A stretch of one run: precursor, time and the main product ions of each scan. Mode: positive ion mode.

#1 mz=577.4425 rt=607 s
mz,intensity
237.130,2
253.130,1
295.177,11
296.180,2
341.197,1
535.392,2
536.403,1
575.377,1
575.429,1
577.443,100

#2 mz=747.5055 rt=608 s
mz,intensity
184.054,100
185.058,7
203.162,5
251.078,13
269.088,6
361.266,20
383.357,5
392.285,8
744.544,19
745.547,17
747.507,22

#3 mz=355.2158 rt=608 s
mz,intensity
123.061,4
135.057,7
353.161,9
355.216,100

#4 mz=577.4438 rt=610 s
mz,intensity
123.016,2
179.048,3
179.086,2
207.080,2
227.008,2
236.118,2
253.084,2
281.227,2
295.177,14
296.185,3
341.195,3
355.214,2
437.188,3
535.391,3
574.496,2
575.400,7
577.445,100

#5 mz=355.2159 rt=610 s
mz,intensity
184.869,6
353.165,5
355.215,100

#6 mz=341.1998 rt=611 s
mz,intensity
121.078,6
147.098,7
157.078,7
185.116,6
280.247,6
339.139,7
339.169,10
339.187,13
339.335,5
341.200,100

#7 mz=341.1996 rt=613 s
mz,intensity
123.016,6
177.070,6
183.044,6
265.096,6
339.186,14
339.337,5
341.198,100

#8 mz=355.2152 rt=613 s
mz,intensity
123.017,5
131.064,4
181.061,4
353.156,5
353.195,4
355.214,100

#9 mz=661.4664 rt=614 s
mz,intensity
179.051,2
207.049,6
225.061,37
226.064,4
243.070,4
341.206,2
377.184,5
434.245,3
437.210,3
489.312,7
490.318,3
546.375,10
547.381,3
549.337,11
550.338,3
601.443,13
602.445,6
658.504,48
659.506,20
661.466,100

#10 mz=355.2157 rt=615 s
mz,intensity
181.065,5
187.099,4
247.120,6
279.140,5
353.151,7
355.215,100

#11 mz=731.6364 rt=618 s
mz,intensity
95.057,14
109.075,9
135.095,8
147.097,29
149.112,8
151.127,7
161.112,27
175.131,16
203.160,7
215.161,12
247.232,7
257.217,10
273.244,7
301.279,8
321.305,33
325.261,25
326.270,7
347.249,7
383.359,100
384.363,36
728.608,26
729.605,29

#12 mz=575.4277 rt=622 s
mz,intensity
333.155,1
339.188,1
351.167,5
463.299,22
464.307,5
465.313,2
572.492,1
573.279,1
573.523,1
575.427,100

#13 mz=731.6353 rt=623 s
mz,intensity
95.058,13
109.075,14
123.093,16
135.093,17
147.094,18
149.110,24
159.096,8
161.111,25
175.131,16
179.125,8
184.053,12
189.144,8
233.216,8
321.307,27
325.265,15
381.343,18
383.360,100
384.362,25
728.603,29
729.570,15
729.613,22
731.628,13

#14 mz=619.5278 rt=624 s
mz,intensity
167.981,4
269.927,5
289.936,7
331.942,7
351.948,7
363.280,43
364.283,12
393.964,19
411.978,4
413.975,9
415.965,4
455.979,10
457.979,4
475.989,16
477.987,24
540.005,75
541.008,9
558.017,23
616.481,5
616.542,4
616.566,5
619.527,100

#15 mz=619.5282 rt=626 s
mz,intensity
287.934,2
291.927,3
331.940,4
353.956,3
360.223,3
363.279,50
364.282,16
393.965,10
413.970,6
415.967,8
416.951,4
455.981,12
457.979,3
475.994,11
477.985,27
478.975,3
540.005,49
541.000,4
558.013,13
616.470,3
616.584,2
619.527,100

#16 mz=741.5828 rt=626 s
mz,intensity
163.989,7
184.054,75
185.058,3
315.183,33
316.183,7
331.175,4
333.196,28
334.196,6
335.174,3
695.504,6
696.508,3
738.522,3
738.595,4
739.563,9
741.580,100

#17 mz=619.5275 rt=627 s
mz,intensity
287.934,3
291.925,3
309.936,4
311.937,4
331.945,7
333.938,3
353.947,4
363.279,55
364.284,19
393.964,13
395.960,3
413.970,7
415.967,5
455.981,13
475.990,11
477.988,22
540.005,52
541.004,5
558.015,16
616.464,3
616.583,4
619.527,100

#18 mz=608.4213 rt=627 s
mz,intensity
158.942,3
200.936,2
275.098,2
282.270,3
296.289,2
296.320,5
297.322,2
339.175,2
340.308,3
352.387,5
371.188,2
590.656,3
592.602,2
605.418,4
605.550,3
606.406,3
606.547,3
608.421,100

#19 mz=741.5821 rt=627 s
mz,intensity
109.073,3
163.990,4
184.055,70
185.058,4
315.182,36
316.189,7
333.194,17
334.199,5
695.504,5
696.506,3
723.580,7
738.557,5
738.593,5
739.465,3
739.572,12
741.583,100

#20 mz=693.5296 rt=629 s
mz,intensity
291.182,1
353.221,1
383.355,1
411.266,4
412.268,1
651.473,1
691.465,1
691.526,1
693.530,100

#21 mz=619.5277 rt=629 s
mz,intensity
219.158,3
289.928,2
351.953,2
352.936,2
353.941,2
363.279,40
364.281,12
373.959,2
393.968,8
413.966,5
415.965,5
455.983,7
457.976,2
475.991,8
477.983,15
479.001,2
540.004,39
541.008,3
558.013,14
601.556,2
617.327,2
619.527,100

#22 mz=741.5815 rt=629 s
mz,intensity
161.114,3
163.987,6
184.055,75
185.057,5
301.204,3
315.184,45
316.185,9
331.177,7
333.196,23
349.267,3
695.506,4
723.573,7
724.581,3
738.518,4
738.570,6
738.676,4
739.577,12
739.635,4
739.695,5
741.582,100

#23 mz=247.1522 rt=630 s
mz,intensity
107.038,10
121.055,5
124.063,100
145.944,11
148.066,18
165.094,13
189.090,6
245.083,6

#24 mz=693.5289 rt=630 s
mz,intensity
149.111,1
369.220,1
383.362,1
384.362,1
411.265,5
690.592,1
691.457,1
693.529,100

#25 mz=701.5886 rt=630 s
mz,intensity
83.057,23
95.058,26
97.074,100
135.094,17
147.094,58
149.112,22
159.095,20
161.112,34
175.128,23
177.143,19
189.144,16
201.148,35
203.163,25
215.164,22
237.135,21
255.197,63
297.252,18
311.263,62
312.267,23
409.376,66
410.379,22
701.581,18

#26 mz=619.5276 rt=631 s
mz,intensity
219.155,2
287.937,2
289.928,2
331.944,4
363.280,44
364.280,9
393.966,6
413.966,5
415.972,4
455.987,8
475.989,5
477.982,10
540.006,32
541.003,2
558.015,9
619.527,100

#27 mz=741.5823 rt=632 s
mz,intensity
109.074,3
120.941,2
163.987,4
184.054,40
185.060,3
247.114,2
315.183,40
316.186,7
317.189,2
331.182,2
333.195,21
334.198,4
614.560,2
625.513,2
695.500,7
696.510,3
723.569,4
724.580,3
738.565,7
739.490,3
739.566,9
741.581,100

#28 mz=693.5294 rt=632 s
mz,intensity
109.075,3
123.016,3
161.110,3
197.055,3
359.212,3
370.352,3
371.351,3
383.360,7
384.371,3
411.263,3
428.359,2
455.234,2
560.504,6
690.512,6
691.479,8
693.529,100

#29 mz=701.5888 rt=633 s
mz,intensity
83.056,36
95.057,29
97.074,100
135.093,29
147.095,46
149.111,40
159.096,32
161.112,31
163.128,27
173.114,23
175.130,32
177.143,24
189.145,25
201.146,36
203.160,22
215.164,31
255.198,61
311.264,67
312.267,19
409.377,62
410.380,36
701.585,28

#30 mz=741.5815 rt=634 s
mz,intensity
121.078,3
147.095,2
163.986,4
184.055,40
185.057,4
307.290,2
315.182,43
316.183,4
331.179,3
333.193,16
334.202,4
597.528,2
695.492,2
697.514,2
723.577,7
724.573,2
738.596,3
738.667,2
739.570,5
741.583,100

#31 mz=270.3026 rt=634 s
mz,intensity
102.102,5
121.040,3
184.187,5
186.203,36
187.205,3
209.139,3
214.106,4
214.161,4
226.236,20
254.231,4
270.303,100

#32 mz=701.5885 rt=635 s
mz,intensity
83.056,43
95.058,29
97.073,100
109.075,26
121.077,19
135.093,45
147.094,68
149.110,38
159.095,26
161.112,42
163.129,27
175.128,29
201.145,26
203.162,39
215.164,26
255.198,78
256.202,21
293.202,21
311.262,85
312.267,30
409.379,83
410.382,24

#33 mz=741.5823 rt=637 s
mz,intensity
149.112,2
182.061,2
184.054,35
185.057,2
315.184,44
316.189,9
331.180,4
333.192,13
334.200,3
369.347,3
695.498,3
696.497,2
723.572,8
724.568,4
738.535,2
739.562,5
741.581,100

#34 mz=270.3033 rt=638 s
mz,intensity
97.038,3
100.084,3
114.102,8
159.096,2
184.188,3
186.204,22
226.237,15
254.235,3
270.303,100

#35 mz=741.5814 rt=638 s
mz,intensity
184.055,28
315.184,56
316.188,10
331.179,5
333.194,17
695.501,3
723.570,7
724.581,3
738.544,4
739.558,3
741.581,100

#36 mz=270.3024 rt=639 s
mz,intensity
97.073,3
102.099,4
186.203,46
187.209,4
204.047,3
226.239,17
227.246,4
254.234,3
268.107,3
268.151,3
270.303,100

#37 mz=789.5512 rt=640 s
mz,intensity
128.120,2
184.054,2
207.086,3
217.071,2
233.068,2
279.074,12
297.088,10
353.152,2
383.362,2
387.239,2
505.266,2
617.399,6
618.406,3
674.472,3
677.424,4
729.531,9
730.535,7
731.535,2
786.053,3
786.588,16
787.596,10
789.552,100

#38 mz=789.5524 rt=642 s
mz,intensity
207.086,3
217.071,3
233.066,2
235.084,2
251.080,2
279.075,12
297.085,9
298.085,2
353.149,4
369.343,2
505.282,2
617.402,4
618.405,2
677.429,5
678.431,2
729.532,10
730.530,7
731.536,2
785.569,2
786.593,17
787.599,10
789.549,100

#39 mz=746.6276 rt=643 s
mz,intensity
147.096,4
151.126,4
161.110,5
175.126,3
182.060,23
184.055,62
185.058,7
203.162,3
316.186,4
323.282,5
347.250,5
369.343,4
370.346,5
375.244,4
383.359,6
397.337,3
469.306,3
725.580,3
742.590,3
743.585,36
744.598,16
746.628,100

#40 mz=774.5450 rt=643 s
mz,intensity
120.942,30
145.975,11
163.987,69
184.055,13
307.289,21
371.249,7
414.267,7
445.272,7
463.218,20
464.226,9
611.540,11
612.545,7
633.522,40
634.529,21
731.501,100
732.504,42
733.510,11
771.563,13
771.624,15
772.559,8
772.617,12
774.543,100

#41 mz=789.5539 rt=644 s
mz,intensity
184.055,2
207.082,3
215.057,2
217.069,2
233.065,3
235.080,3
261.059,2
279.073,18
280.081,2
297.086,11
353.152,2
354.154,2
387.246,2
505.284,2
617.410,3
677.434,4
729.527,9
730.535,4
785.634,2
786.599,12
787.608,12
789.552,100

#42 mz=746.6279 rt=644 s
mz,intensity
97.074,5
109.076,4
147.094,3
149.109,3
182.058,30
183.063,4
184.055,46
185.060,4
203.161,4
316.189,4
333.194,4
361.266,5
365.263,5
369.341,4
375.245,6
383.360,6
384.365,3
689.483,3
742.583,3
743.591,31
744.605,13
746.630,100

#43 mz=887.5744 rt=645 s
mz,intensity
531.236,11
532.237,6
549.246,7
559.234,8
591.260,100
592.263,44
593.268,7
608.263,15
609.270,46
610.272,17
611.279,4
869.561,12
870.567,6
884.630,6
885.623,4
887.572,25

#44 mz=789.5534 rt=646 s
mz,intensity
83.057,2
233.066,5
251.075,5
261.065,3
269.088,2
279.075,24
280.079,4
297.085,25
298.094,3
353.151,5
387.243,2
505.275,2
677.427,3
729.538,7
730.533,4
731.551,3
769.512,2
786.589,10
786.644,9
787.572,4
787.632,16
789.552,100

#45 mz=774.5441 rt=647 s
mz,intensity
97.074,9
120.942,23
145.976,10
163.988,79
176.972,7
184.052,8
307.289,13
427.257,7
445.267,11
463.221,34
464.220,6
611.543,13
612.545,10
633.524,39
634.526,26
731.502,100
732.505,59
733.500,9
771.624,14
772.559,7
772.631,16
774.546,96

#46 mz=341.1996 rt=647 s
mz,intensity
161.079,5
204.968,4
281.091,4
299.263,5
339.180,12
341.199,100

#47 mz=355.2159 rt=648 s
mz,intensity
209.061,7
237.093,5
353.167,17
355.216,100

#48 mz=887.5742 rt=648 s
mz,intensity
531.237,12
532.243,5
549.246,9
559.233,11
591.260,100
592.263,43
593.265,9
608.264,17
609.270,46
610.275,20
869.562,11
870.563,8
887.575,25

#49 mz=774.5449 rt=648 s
mz,intensity
120.942,35
121.078,4
145.976,10
147.095,6
163.988,77
184.055,16
307.289,22
371.249,5
445.265,7
463.215,27
464.226,10
611.540,8
633.525,39
634.525,18
635.534,5
651.530,9
731.501,100
732.506,51
733.511,11
771.633,19
772.646,11
774.545,100

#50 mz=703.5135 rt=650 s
mz,intensity
83.056,3
95.057,2
97.074,8
121.074,1
135.095,2
147.096,3
149.111,2
159.096,2
161.110,3
175.130,2
201.146,1
203.165,2
215.164,2
229.178,2
255.199,3
311.263,5
409.376,4
479.257,4
591.386,14
592.391,8
701.586,3
703.514,100

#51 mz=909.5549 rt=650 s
mz,intensity
537.224,28
538.230,12
555.235,17
556.241,9
581.210,12
582.216,4
587.263,11
588.263,7
613.243,17
614.247,9
631.254,100
632.256,36
633.257,10
909.556,93

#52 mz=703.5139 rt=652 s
mz,intensity
83.057,2
95.059,1
123.091,1
147.093,2
149.109,2
161.112,2
175.127,1
203.161,2
255.197,4
256.202,1
293.199,1
311.261,2
322.158,2
350.153,1
409.376,2
410.377,1
479.259,4
480.262,1
591.384,17
592.387,5
701.582,1
703.513,100

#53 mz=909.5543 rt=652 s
mz,intensity
537.223,26
538.228,9
555.234,20
556.236,5
581.215,14
582.219,5
587.264,10
588.264,5
613.241,16
614.245,5
631.253,100
632.258,37
633.257,7
909.553,82

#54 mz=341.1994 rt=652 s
mz,intensity
204.044,9
226.943,5
339.188,16
341.200,100

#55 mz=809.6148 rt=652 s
mz,intensity
128.119,1
135.095,1
184.054,3
226.935,1
361.270,1
370.352,1
409.370,1
527.351,1
553.380,1
741.583,1
742.591,1
806.625,1
806.694,2
807.680,1
809.616,100

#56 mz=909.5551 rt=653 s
mz,intensity
537.225,29
538.225,8
555.234,25
556.239,6
581.215,19
587.262,14
588.262,4
613.242,19
614.246,8
631.252,100
632.255,47
633.258,10
909.556,96

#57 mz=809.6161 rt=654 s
mz,intensity
128.118,1
147.095,1
184.054,3
195.043,1
217.175,1
307.067,1
317.232,1
361.274,1
369.340,2
383.356,1
527.346,2
610.560,1
741.584,1
742.595,1
767.558,1
795.617,1
806.642,3
806.693,2
807.514,1
807.609,1
807.706,1
809.616,100

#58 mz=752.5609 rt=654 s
mz,intensity
93.043,6
95.058,9
97.037,8
117.046,8
119.062,11
121.078,8
133.078,9
161.112,6
175.128,8
184.056,10
203.163,7
294.304,16
307.288,20
321.307,12
361.263,100
362.267,26
392.287,36
393.291,16
611.535,11
612.541,12
749.592,7
750.640,6

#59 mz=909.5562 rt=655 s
mz,intensity
511.241,4
537.225,23
538.229,10
555.236,23
556.237,5
581.215,16
582.221,6
587.263,15
588.268,7
613.242,17
614.249,7
631.254,100
632.257,39
633.259,8
909.556,84

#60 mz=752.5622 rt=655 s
mz,intensity
93.043,6
95.057,7
129.029,5
131.062,5
133.078,8
135.094,6
171.096,6
175.128,5
184.054,5
203.162,10
269.212,12
294.313,5
307.286,14
321.304,6
322.309,5
330.270,5
361.267,100
362.268,18
392.283,26
611.542,6
612.549,5
752.559,9

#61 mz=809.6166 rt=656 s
mz,intensity
83.056,3
128.117,4
184.054,12
255.186,3
290.168,3
315.185,3
335.258,3
369.348,7
379.270,3
409.376,5
451.247,3
527.357,6
610.537,3
741.326,3
743.642,3
805.680,4
806.638,7
806.705,9
807.662,6
809.616,100

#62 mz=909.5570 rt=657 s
mz,intensity
537.222,27
538.227,9
555.237,21
556.238,7
581.213,18
582.217,8
587.263,16
588.263,6
613.244,16
614.247,9
631.252,100
632.257,47
633.262,6
909.555,78

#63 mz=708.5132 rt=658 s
mz,intensity
439.198,12
495.262,79
496.268,17
497.269,4
551.326,100
552.331,40
553.335,5
607.391,92
608.394,45
609.396,9
663.453,80
664.457,39
665.458,10

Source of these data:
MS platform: maXis
Run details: method: C18 reverse phase, ESI positive, maXis; run type: blank
Title: Sarcophyton coral samples from Palau
MassIVE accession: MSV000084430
